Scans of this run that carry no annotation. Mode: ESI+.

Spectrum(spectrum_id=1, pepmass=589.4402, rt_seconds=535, peak_list={115.073: 324, 115.111: 497, 117.091: 999, 133.088: 181, 173.155: 411, 175.135: 325, 176.137: 100, 220.162: 113, 233.173: 320, 291.213: 124, 349.267: 106, 350.256: 101, 466.343: 99, 587.546: 236})

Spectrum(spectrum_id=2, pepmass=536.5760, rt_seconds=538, peak_list={281.294: 44, 282.277: 203, 283.287: 61, 284.293: 72, 299.303: 21, 365.161: 16, 408.788: 20, 427.799: 18, 453.781: 20, 471.802: 20, 487.804: 19, 489.807: 34, 490.812: 25, 536.575: 999})

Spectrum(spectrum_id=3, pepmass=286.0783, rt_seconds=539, peak_list={80.949: 107, 200.856: 138, 217.913: 93, 226.095: 114, 228.120: 999, 229.082: 110, 229.127: 106, 233.896: 121, 237.230: 83, 244.901: 100, 264.898: 90, 280.898: 93, 284.337: 479, 286.075: 75})

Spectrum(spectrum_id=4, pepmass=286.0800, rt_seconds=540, peak_list={80.948: 157, 126.970: 113, 175.859: 91, 203.894: 96, 205.105: 164, 216.884: 88, 217.883: 95, 228.119: 999, 229.126: 165, 230.127: 89, 233.899: 83, 238.871: 101, 267.023: 125, 279.898: 93})

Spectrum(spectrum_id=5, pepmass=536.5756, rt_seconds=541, peak_list={228.122: 30, 274.797: 24, 281.292: 39, 282.279: 129, 284.294: 29, 285.290: 23, 299.308: 40, 318.793: 32, 408.788: 36, 453.788: 30, 471.792: 36, 489.802: 48, 494.813: 21, 536.577: 999})

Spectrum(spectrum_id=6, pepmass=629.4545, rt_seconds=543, peak_list={81.030: 107, 115.111: 470, 117.091: 169, 173.151: 999, 175.133: 125, 214.151: 247, 228.122: 129, 231.198: 359, 233.176: 197, 289.236: 148, 309.222: 96, 347.279: 226, 371.250: 125, 487.319: 102})

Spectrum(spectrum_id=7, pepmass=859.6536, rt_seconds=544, peak_list={115.072: 284, 177.128: 161, 193.120: 248, 236.028: 182, 261.222: 999, 262.223: 263, 319.263: 905, 377.306: 172, 407.290: 164, 493.388: 226, 495.304: 186, 551.420: 154, 857.034: 187, 859.653: 520})

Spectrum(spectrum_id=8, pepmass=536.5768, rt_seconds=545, peak_list={272.805: 22, 281.293: 41, 282.279: 115, 284.295: 85, 299.310: 26, 318.795: 36, 336.813: 26, 363.786: 21, 408.787: 33, 426.798: 28, 471.794: 50, 489.800: 61, 491.798: 22, 536.576: 999})

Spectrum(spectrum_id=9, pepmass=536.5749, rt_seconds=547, peak_list={216.880: 32, 273.789: 36, 274.800: 41, 281.293: 59, 282.281: 215, 283.282: 55, 284.296: 60, 286.077: 30, 299.305: 81, 318.791: 79, 363.789: 62, 471.798: 62, 489.809: 170, 536.574: 999})

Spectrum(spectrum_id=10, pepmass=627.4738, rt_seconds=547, peak_list={81.031: 188, 115.110: 511, 117.093: 344, 173.152: 641, 214.163: 115, 243.175: 202, 249.203: 140, 289.236: 177, 347.282: 165, 369.256: 98, 445.307: 106, 619.454: 119, 625.406: 154, 627.479: 999})

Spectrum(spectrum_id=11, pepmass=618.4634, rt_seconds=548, peak_list={115.077: 156, 115.112: 999, 173.151: 404, 175.136: 445, 175.165: 192, 177.059: 171, 228.127: 362, 231.187: 239, 233.175: 402, 234.176: 164, 286.074: 181, 291.216: 181, 540.005: 162, 615.495: 165})

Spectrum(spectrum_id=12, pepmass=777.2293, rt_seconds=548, peak_list={228.120: 701, 266.997: 641, 268.989: 372, 281.048: 471, 331.276: 339, 355.065: 999, 371.097: 516, 372.108: 420, 429.111: 394, 445.122: 551, 447.107: 378, 561.969: 352, 736.109: 529, 764.997: 384})

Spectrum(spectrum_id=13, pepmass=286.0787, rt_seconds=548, peak_list={117.972: 92, 148.086: 140, 186.096: 121, 198.981: 140, 202.869: 79, 228.118: 999, 230.869: 62, 243.888: 100, 256.915: 89, 266.256: 127, 270.054: 86, 284.179: 90, 284.300: 140})

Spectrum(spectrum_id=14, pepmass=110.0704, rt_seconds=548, peak_list={109.073: 220, 110.073: 999})

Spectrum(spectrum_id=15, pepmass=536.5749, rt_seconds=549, peak_list={217.809: 42, 274.803: 71, 281.292: 43, 282.277: 249, 283.274: 60, 284.297: 66, 290.797: 40, 299.302: 57, 318.787: 77, 381.798: 65, 426.791: 47, 489.797: 44, 490.804: 54, 536.573: 999})

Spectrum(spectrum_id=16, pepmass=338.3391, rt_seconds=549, peak_list={111.117: 999, 113.092: 868, 177.112: 509, 226.223: 955, 240.230: 719, 266.251: 544, 277.935: 500, 283.115: 657, 317.056: 438, 321.315: 824})

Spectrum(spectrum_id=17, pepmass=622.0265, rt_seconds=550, peak_list={81.035: 190, 173.151: 121, 228.120: 290, 229.121: 142, 369.320: 121, 412.893: 128, 453.096: 118, 475.990: 161, 521.339: 155, 550.646: 121, 567.400: 117, 619.467: 158, 619.520: 124, 622.026: 999})

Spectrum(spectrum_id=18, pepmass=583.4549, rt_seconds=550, peak_list={175.093: 76, 175.146: 86, 189.178: 66, 283.289: 124, 330.724: 50, 542.999: 72, 562.532: 55, 566.412: 56, 580.525: 324, 580.632: 71, 581.379: 54, 581.556: 60, 581.619: 97, 583.455: 999})

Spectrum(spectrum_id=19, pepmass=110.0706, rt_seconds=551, peak_list={109.078: 374, 110.071: 999})

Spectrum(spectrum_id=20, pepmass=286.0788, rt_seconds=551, peak_list={202.035: 86, 202.876: 100, 210.152: 68, 215.888: 113, 228.120: 999, 230.861: 77, 233.877: 61, 239.880: 159, 240.231: 66, 240.881: 133, 241.079: 65, 256.920: 67, 263.860: 79, 284.335: 131})

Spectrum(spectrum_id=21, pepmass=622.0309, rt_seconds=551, peak_list={148.077: 87, 226.106: 77, 228.125: 101, 269.937: 118, 271.151: 88, 271.275: 87, 275.232: 80, 292.933: 129, 320.034: 77, 322.009: 75, 336.944: 75, 345.000: 113, 475.992: 92, 622.029: 999})

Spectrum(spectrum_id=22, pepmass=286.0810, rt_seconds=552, peak_list={80.948: 177, 116.973: 103, 194.875: 124, 220.863: 116, 228.075: 110, 228.120: 999, 239.025: 98, 244.883: 111, 244.911: 110, 261.894: 119, 266.173: 123, 268.241: 119, 270.244: 106, 284.227: 93})

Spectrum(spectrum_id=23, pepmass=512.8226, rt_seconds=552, peak_list={228.121: 999, 231.039: 204, 242.284: 268, 290.804: 188, 343.719: 179, 363.800: 332, 453.808: 169, 472.788: 236, 489.811: 303, 492.121: 179, 509.560: 188, 510.466: 182, 510.560: 533, 510.851: 313})

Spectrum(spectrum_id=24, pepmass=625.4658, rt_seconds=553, peak_list={175.088: 161, 177.049: 173, 228.122: 184, 273.172: 188, 273.908: 142, 279.132: 240, 321.114: 203, 341.209: 157, 406.326: 234, 496.346: 161, 606.579: 207, 622.041: 305, 623.051: 268, 625.468: 999})

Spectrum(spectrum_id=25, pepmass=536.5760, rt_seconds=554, peak_list={106.022: 139, 171.138: 168, 226.109: 130, 246.810: 135, 281.290: 160, 282.276: 424, 299.307: 208, 363.794: 390, 453.784: 190, 471.803: 307, 487.821: 178, 489.805: 525, 517.440: 131, 536.576: 999})

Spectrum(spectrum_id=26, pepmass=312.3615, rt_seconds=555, peak_list={195.134: 63, 216.151: 74, 228.125: 78, 231.918: 110, 250.012: 59, 252.922: 25, 310.304: 78, 312.361: 999})

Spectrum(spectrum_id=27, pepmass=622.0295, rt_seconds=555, peak_list={229.138: 142, 245.053: 188, 292.027: 129, 330.023: 156, 334.927: 169, 351.957: 138, 371.978: 171, 373.979: 192, 480.289: 131, 539.948: 138, 603.414: 198, 619.410: 173, 620.432: 171, 622.031: 999})

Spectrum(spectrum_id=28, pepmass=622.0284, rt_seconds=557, peak_list={103.077: 94, 196.119: 86, 228.120: 144, 291.950: 110, 307.243: 108, 320.010: 86, 333.991: 109, 539.994: 149, 551.643: 87, 567.622: 87, 587.772: 96, 619.465: 106, 619.772: 104, 622.031: 999})

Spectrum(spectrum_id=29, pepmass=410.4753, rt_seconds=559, peak_list={232.042: 11, 242.289: 56, 246.046: 75, 248.911: 57, 271.841: 15, 281.120: 62, 308.290: 40, 345.960: 40, 351.238: 47, 368.266: 103, 371.027: 63, 410.471: 999})

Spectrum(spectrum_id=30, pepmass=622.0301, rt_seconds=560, peak_list={101.075: 105, 175.130: 119, 228.120: 261, 274.947: 104, 332.021: 106, 353.962: 104, 386.280: 103, 412.989: 100, 455.993: 104, 477.992: 113, 540.003: 135, 566.623: 99, 619.424: 170, 622.029: 999})

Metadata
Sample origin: Homo sapiens
Mass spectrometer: maXis
Preparation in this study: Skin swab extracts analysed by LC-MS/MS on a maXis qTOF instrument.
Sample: material: skin swab extract
Title: skin swabs
Keywords: skin swabs, lesions
